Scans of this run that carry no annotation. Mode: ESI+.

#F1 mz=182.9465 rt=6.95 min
* 166.1670; 999
* 165.0708; 958
* 159.1099; 938
* 170.0206; 775
* 165.1653; 612
* 158.9648; 551
* 151.0671; 541

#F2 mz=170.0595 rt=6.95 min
* 155.9733; 999
* 168.0844; 711
* 170.0571; 409
* 152.1004; 247
* 151.9687; 237
* 154.1509; 216
* 162.9544; 206
* 151.9536; 196

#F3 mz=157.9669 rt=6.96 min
* 154.0739; 999

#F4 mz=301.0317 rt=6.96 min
* 285.2114; 999
* 259.2152; 635
* 254.2458; 582
* 260.9556; 555
* 218.1017; 525
* 282.2839; 518
* 261.2046; 481
* 255.2121; 463
* 283.2554; 430
* 267.2957; 416
* 163.9463; 408
* 177.1667; 408
* 284.2976; 408
* 159.1210; 379
* 256.2136; 379
* 221.0837; 357
* 218.8525; 321
* 269.7608; 321
* 220.1160; 313
* 229.1057; 313
* 222.8382; 306

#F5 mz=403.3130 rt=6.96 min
* 283.2640; 999
* 284.2677; 203
* 285.2706; 19

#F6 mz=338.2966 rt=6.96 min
* 301.0764; 999
* 321.3168; 391
* 296.2948; 357
* 303.3075; 300
* 265.2515; 66
* 303.2953; 65
* 177.1632; 61
* 322.3103; 60
* 322.3261; 50
* 307.1857; 40
* 301.1363; 38
* 181.1564; 38
* 299.0635; 34
* 304.2978; 31
* 191.1768; 31
* 297.3007; 30
* 280.2697; 29
* 167.1437; 28
* 301.1513; 27
* 298.2730; 27
* 304.3116; 26
* 241.2386; 26
* 261.2552; 26
* 279.2766; 25
* 169.0508; 25
* 290.1142; 25

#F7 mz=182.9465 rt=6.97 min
* 155.0955; 999
* 159.1203; 323
* 164.0394; 323
* 153.9618; 211
* 158.1109; 203
* 165.0561; 203
* 165.1609; 188

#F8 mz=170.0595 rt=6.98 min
* 155.9655; 999
* 155.9777; 910
* 153.0758; 553
* 150.0275; 500
* 152.1045; 500
* 150.0033; 464
* 168.0748; 428
* 153.1283; 339
* 151.9822; 321

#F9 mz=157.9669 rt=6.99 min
* 158.0965; 999
* 158.1524; 447
* 158.0023; 276
* 157.1012; 58
* 157.0858; 53
* 157.0679; 19
* 158.0749; 11
* 158.1912; 9
* 157.0535; 8
* 158.0566; 8

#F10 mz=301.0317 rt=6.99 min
* 187.1085; 999
* 173.1358; 696
* 263.1579; 587
* 286.2320; 477
* 173.1418; 437
* 284.2920; 411
* 187.1152; 404
* 217.8618; 398
* 285.2127; 372
* 173.1054; 352
* 181.0536; 326
* 187.0215; 319
* 201.8904; 319
* 260.9543; 319
* 284.1425; 294
* 286.2158; 290
* 259.1870; 274
* 283.1856; 274
* 257.2250; 248

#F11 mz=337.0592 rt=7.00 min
* 321.3183; 999
* 303.3073; 815
* 177.1629; 144
* 163.1467; 120
* 299.1203; 118
* 219.2102; 114
* 226.2194; 102
* 307.1971; 96
* 268.2639; 92
* 156.1382; 86
* 320.3408; 85
* 221.2244; 84
* 322.3199; 78
* 169.0316; 77
* 307.1801; 76
* 258.0968; 72
* 304.3127; 70
* 322.3351; 67
* 297.1332; 62
* 269.2824; 62
* 191.1813; 61
* 237.2222; 61
* 198.1864; 60
* 169.9955; 59
* 296.2970; 55
* 297.1917; 54
* 201.0188; 53

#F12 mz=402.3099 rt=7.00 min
* 283.2638; 999
* 284.2677; 175
* 285.2781; 12

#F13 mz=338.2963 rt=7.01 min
* 301.0769; 999
* 321.3186; 420
* 303.3066; 269
* 296.3008; 182
* 303.2890; 108
* 322.3172; 104
* 304.3059; 91
* 296.2858; 80
* 156.1413; 51
* 177.1677; 50
* 301.1386; 45
* 193.1921; 41
* 247.2461; 39
* 307.1828; 32
* 207.2211; 32
* 153.1242; 31
* 304.2959; 31
* 198.1992; 30
* 258.0909; 30
* 297.1933; 29
* 307.2009; 28
* 323.1884; 27
* 163.1543; 27
* 169.0300; 26
* 240.2730; 25

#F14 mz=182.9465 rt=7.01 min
* 178.9985; 999
* 159.9877; 782
* 151.0712; 564
* 150.0559; 536
* 165.0551; 478
* 167.1406; 449
* 175.8933; 362
* 165.0945; 347

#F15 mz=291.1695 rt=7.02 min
* 275.2025; 999
* 277.2189; 931
* 249.1803; 915
* 235.1274; 645
* 209.9265; 623
* 168.9024; 616
* 251.1943; 587
* 187.9976; 553
* 241.1966; 503
* 249.9185; 470
* 229.1988; 461
* 210.9351; 439
* 236.8410; 411
* 251.1267; 411
* 254.0987; 411
* 169.1003; 399
* 150.8085; 394
* 213.0297; 386
* 235.0826; 377
* 273.2139; 377

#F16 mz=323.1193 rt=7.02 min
* 307.1881; 999
* 243.8857; 507
* 285.0987; 378
* 285.1105; 279
* 284.3004; 262
* 241.8890; 151
* 244.8926; 108
* 226.2196; 105
* 239.0997; 78
* 285.3063; 74
* 308.2090; 67
* 286.1033; 67
* 243.0418; 54
* 309.1670; 54
* 243.1236; 52
* 241.8773; 52
* 282.2274; 51
* 240.8853; 49
* 284.1034; 49
* 242.9149; 48
* 308.1802; 46
* 307.2104; 45
* 282.2824; 45
* 285.1844; 42

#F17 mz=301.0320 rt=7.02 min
* 285.2086; 999
* 261.1486; 427
* 240.2403; 300
* 282.2547; 294
* 189.8674; 289
* 259.1577; 289
* 173.1329; 274
* 222.0583; 274
* 220.1228; 264
* 230.9832; 243
* 263.1418; 223
* 210.0868; 218
* 221.0161; 213
* 212.2378; 208
* 240.2322; 198
* 212.9989; 193
* 261.1869; 193
* 261.2034; 193
* 285.7048; 188
* 286.2358; 188
* 283.1541; 178
* 286.1813; 172

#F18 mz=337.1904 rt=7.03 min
* 321.3182; 999
* 303.3053; 856
* 307.1868; 261
* 296.2966; 240
* 163.1508; 174
* 322.3260; 157
* 170.1547; 128
* 233.2305; 110
* 226.2123; 106
* 240.2373; 104
* 247.2468; 86
* 163.1423; 84
* 299.1246; 76
* 282.2811; 75
* 257.1352; 69
* 251.2395; 68
* 257.8875; 68
* 320.3362; 66
* 212.1954; 66
* 219.2146; 61
* 184.1701; 60
* 212.2030; 59
* 195.2160; 59
* 283.1430; 59
* 191.1776; 58
* 254.2562; 58
* 169.0293; 55
* 204.9884; 54
* 167.1411; 53

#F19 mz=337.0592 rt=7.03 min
* 321.3173; 999
* 303.3040; 772
* 322.3202; 246
* 163.1503; 155
* 307.1939; 152
* 304.3062; 146
* 209.1167; 119
* 296.2942; 104
* 258.9462; 103
* 208.1008; 90
* 165.1640; 85
* 247.2435; 81
* 298.1623; 74
* 257.1333; 73
* 265.2517; 73
* 208.2188; 68
* 296.1441; 67
* 296.3063; 62
* 226.2162; 62
* 254.2517; 60
* 235.2467; 54
* 233.2368; 53
* 177.1614; 53
* 276.1758; 53
* 235.0544; 47
* 237.2326; 47
* 240.2377; 45
* 255.1192; 45

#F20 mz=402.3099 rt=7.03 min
* 283.2635; 999
* 284.2676; 163

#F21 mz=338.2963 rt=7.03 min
* 301.0760; 999
* 321.3179; 291
* 303.3011; 266
* 296.2976; 189
* 303.3155; 177
* 304.3063; 139
* 321.3024; 129
* 322.3201; 92
* 257.1370; 69
* 181.1569; 63
* 301.1501; 61
* 307.1947; 61
* 226.2181; 56
* 301.1372; 49
* 307.1786; 49
* 154.1711; 42
* 215.8865; 41
* 247.2455; 40
* 221.2280; 40
* 191.1799; 38
* 163.1484; 37
* 223.2065; 37
* 164.1495; 36
* 209.1987; 34
* 254.2451; 34

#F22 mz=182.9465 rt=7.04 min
* 155.0876; 999
* 151.0634; 526
* 159.8607; 376
* 154.1003; 312
* 165.0906; 312
* 151.0783; 279
* 165.0557; 269

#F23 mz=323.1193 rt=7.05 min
* 285.1034; 999
* 307.1931; 955
* 243.8874; 612
* 307.1796; 369
* 243.8764; 311
* 284.2986; 271
* 241.8863; 268
* 284.1007; 203
* 284.2873; 175
* 215.8861; 161
* 285.3030; 161
* 284.1369; 138
* 285.1768; 138
* 243.1180; 135
* 244.8891; 122
* 240.8864; 115
* 283.1622; 107
* 308.1805; 97
* 243.0917; 96
* 226.2278; 84
* 242.8528; 74
* 169.0339; 72
* 277.2139; 72
* 255.0965; 68
* 281.1506; 68
* 239.9935; 65
* 307.2224; 64

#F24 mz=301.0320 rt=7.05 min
* 285.2076; 999
* 257.2284; 484
* 299.3052; 354
* 200.9865; 348
* 267.2005; 323
* 284.2916; 316
* 261.1490; 315
* 267.9052; 310
* 267.1840; 304
* 282.2812; 267
* 257.1856; 261
* 262.1402; 242
* 262.1562; 236
* 202.9030; 229
* 258.8907; 229
* 259.1903; 229

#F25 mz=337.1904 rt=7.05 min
* 303.3061; 999
* 321.3161; 969
* 322.3172; 446
* 304.3080; 188
* 299.1677; 139
* 184.1741; 106
* 205.1946; 106
* 307.1891; 101
* 298.1604; 97
* 151.1425; 95
* 282.2781; 85
* 163.1464; 84
* 299.1112; 84
* 233.2278; 81
* 257.1213; 80
* 268.2618; 79
* 215.8888; 75
* 240.2320; 74
* 298.1718; 73
* 223.2111; 70
* 258.0864; 69
* 218.9775; 68
* 257.9007; 68
* 296.2993; 64
* 191.1827; 63
* 219.2113; 61
* 198.1854; 60

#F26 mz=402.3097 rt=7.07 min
* 283.2635; 999
* 284.2670; 159
* 285.2691; 14

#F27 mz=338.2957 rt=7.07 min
* 301.0765; 999
* 321.3173; 340
* 303.3064; 267
* 258.0935; 262
* 299.1146; 187
* 184.0193; 77
* 322.3234; 74
* 296.2961; 45
* 304.3032; 42
* 301.1447; 42
* 212.2020; 41
* 226.0748; 40
* 220.2193; 37
* 198.0331; 32
* 257.1346; 32
* 170.0018; 30
* 226.0639; 29
* 223.0963; 29
* 220.7497; 29
* 256.0924; 27
* 299.1333; 26
* 151.1503; 26
* 156.1366; 25
* 184.0269; 25
* 307.1893; 23
* 205.2015; 22
* 259.0904; 22

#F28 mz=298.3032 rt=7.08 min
* 258.1440; 999
* 256.2640; 553
* 259.1556; 300
* 281.2148; 271
* 282.2850; 258
* 283.0502; 225
* 253.1834; 199
* 259.1365; 195
* 216.9034; 171

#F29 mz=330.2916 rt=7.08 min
* 312.3242; 999
* 153.0505; 589
* 312.3392; 313
* 289.1519; 266
* 313.3346; 260
* 289.1740; 241
* 240.2748; 218
* 294.3199; 200
* 271.1501; 162
* 290.8659; 137
* 240.2602; 130
* 293.1472; 111
* 291.0780; 107
* 292.2265; 105
* 291.1925; 101
* 205.0734; 97
* 293.2317; 96
* 291.2846; 95
* 256.1104; 80
* 293.1161; 74
* 201.1251; 71
* 289.1100; 62
* 212.2436; 60
* 250.8534; 60
* 290.2206; 60
* 289.1962; 59
* 314.3333; 58
* 291.1157; 56

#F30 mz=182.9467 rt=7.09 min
* 151.0710; 999
* 165.0569; 681
* 178.9895; 659
* 167.0139; 522
* 178.1476; 522
* 164.1485; 477
* 166.0399; 477

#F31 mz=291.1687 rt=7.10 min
* 209.9347; 999
* 211.9283; 338
* 277.2195; 337
* 211.0672; 294
* 250.1793; 258
* 179.1834; 250
* 252.1282; 238
* 209.9245; 237
* 160.1332; 225
* 249.1720; 209
* 253.2173; 209
* 211.8949; 201
* 251.2389; 201
* 253.1786; 201
* 243.0718; 197
* 161.0955; 193
* 165.1128; 185
* 165.1291; 181
* 181.0826; 177
* 209.0798; 173
* 275.2040; 173
* 239.1848; 165
* 252.1559; 161
* 185.0173; 153
* 249.8773; 149
* 168.0400; 137
* 265.2191; 137

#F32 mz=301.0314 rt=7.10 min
* 259.1653; 999
* 243.1168; 803
* 261.1831; 788
* 262.1431; 779
* 285.2105; 779
* 261.1074; 714
* 243.1289; 707
* 283.0471; 703
* 259.1486; 692
* 284.1495; 659
* 214.1339; 637
* 202.2179; 582
* 260.0325; 571
* 286.2237; 527
* 257.2284; 483
* 223.0830; 472
* 178.9976; 461
* 245.1448; 461
* 261.1495; 461
* 240.2390; 454
* 260.0559; 450
* 263.1295; 450
* 220.0743; 439

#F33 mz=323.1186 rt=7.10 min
* 243.1214; 999
* 243.8844; 747
* 285.1033; 721
* 284.1414; 713
* 284.1548; 504
* 284.2944; 461
* 307.1890; 432
* 281.0538; 310
* 215.8901; 181
* 285.1694; 140
* 286.1066; 131
* 285.1515; 117
* 244.1227; 95
* 283.0453; 82
* 226.0674; 75
* 213.8946; 73
* 317.8956; 70
* 184.0287; 69
* 312.9943; 68
* 244.8805; 67
* 241.8840; 67
* 283.1298; 60
* 282.2756; 54

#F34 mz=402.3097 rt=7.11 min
* 283.2633; 999
* 284.2678; 170
* 285.2725; 15

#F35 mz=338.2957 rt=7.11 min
* 301.0767; 999
* 321.3204; 265
* 303.3104; 208
* 296.2970; 115
* 322.3195; 111
* 304.3099; 103
* 303.2966; 103
* 299.1201; 77
* 258.0971; 61
* 184.0182; 56
* 156.1436; 54
* 226.0660; 54
* 281.0482; 50
* 321.2980; 47
* 219.2114; 44
* 258.0827; 35
* 297.1438; 32
* 299.1032; 32
* 177.1680; 29
* 285.0807; 29
* 233.2257; 28
* 193.1989; 27
* 301.1441; 27
* 280.2793; 27

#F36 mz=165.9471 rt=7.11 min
* 165.9825; 999
* 165.0957; 15
* 166.1337; 10
* 165.1324; 9
* 166.0964; 8
* 165.0600; 8
* 166.0874; 7
* 165.0717; 6

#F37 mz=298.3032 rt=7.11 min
* 256.2630; 999
* 258.2419; 480
* 259.2441; 466
* 282.0514; 388
* 245.2236; 367
* 256.2726; 344
* 281.0594; 253
* 215.8912; 238
* 280.2654; 234
* 216.9035; 214
* 259.1671; 214
* 228.9095; 203
* 258.1433; 203
* 257.0881; 199
* 283.2397; 182
* 260.9377; 167
* 256.3003; 160
* 258.9006; 160
* 197.8954; 153
* 206.7810; 153
* 219.2043; 149
* 257.2604; 149
* 259.1178; 146
* 279.1906; 142
* 151.1092; 139
* 258.2820; 139
* 259.0966; 139
* 284.1447; 139

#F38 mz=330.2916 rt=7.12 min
* 153.0525; 999
* 311.3177; 859
* 312.3313; 612
* 312.3185; 492
* 240.2716; 405
* 291.1849; 250
* 293.1527; 210
* 291.2024; 200
* 246.8842; 179
* 311.3050; 167
* 241.1083; 160
* 275.2134; 157
* 291.1221; 152
* 247.8883; 150
* 282.3207; 144
* 313.1705; 133
* 154.0577; 128
* 237.0780; 128
* 289.1682; 125
* 290.8760; 123
* 203.8784; 117
* 249.8887; 115
* 292.1956; 112
* 281.2953; 109
* 293.1721; 109
* 202.1254; 107
* 213.1721; 107
* 213.2348; 107
* 289.1403; 107
* 209.1080; 104
* 246.9817; 104
* 249.1158; 104

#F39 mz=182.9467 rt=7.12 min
* 155.0625; 999
* 179.0422; 838
* 166.0606; 471
* 164.0533; 379
* 179.9591; 322

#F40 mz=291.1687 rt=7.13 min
* 253.2360; 999
* 277.1333; 387
* 169.0205; 359
* 252.2266; 298
* 208.8888; 266
* 225.8927; 242
* 250.1891; 242
* 277.2187; 242
* 249.1930; 234
* 209.9418; 222
* 167.0022; 218
* 222.1105; 214
* 252.1441; 214
* 193.1591; 209
* 251.0464; 205
* 251.1630; 205
* 181.0527; 193
* 265.2526; 193
* 275.2083; 193
* 254.2386; 179
* 253.1546; 169
* 272.2238; 161
* 249.1764; 157
* 250.1462; 153
* 193.9823; 141

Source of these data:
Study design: Eelgrass (Zostera marina) leaf surface and whole tissue metabolites were compared across extraction methods by LC-MS/MS to understand chemical defence against epiphytic yeasts. Surface extracts were obtained by C18 adsorption or isopropanol dipping, and whole leaf extracts by methanol extraction before and after surface removal.
Sample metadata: run type: blank; method: UPLC-QTOF DDA MS/MS, 1 uL injection
Data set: Zostera 171106 CDWpeak 150-1200mz
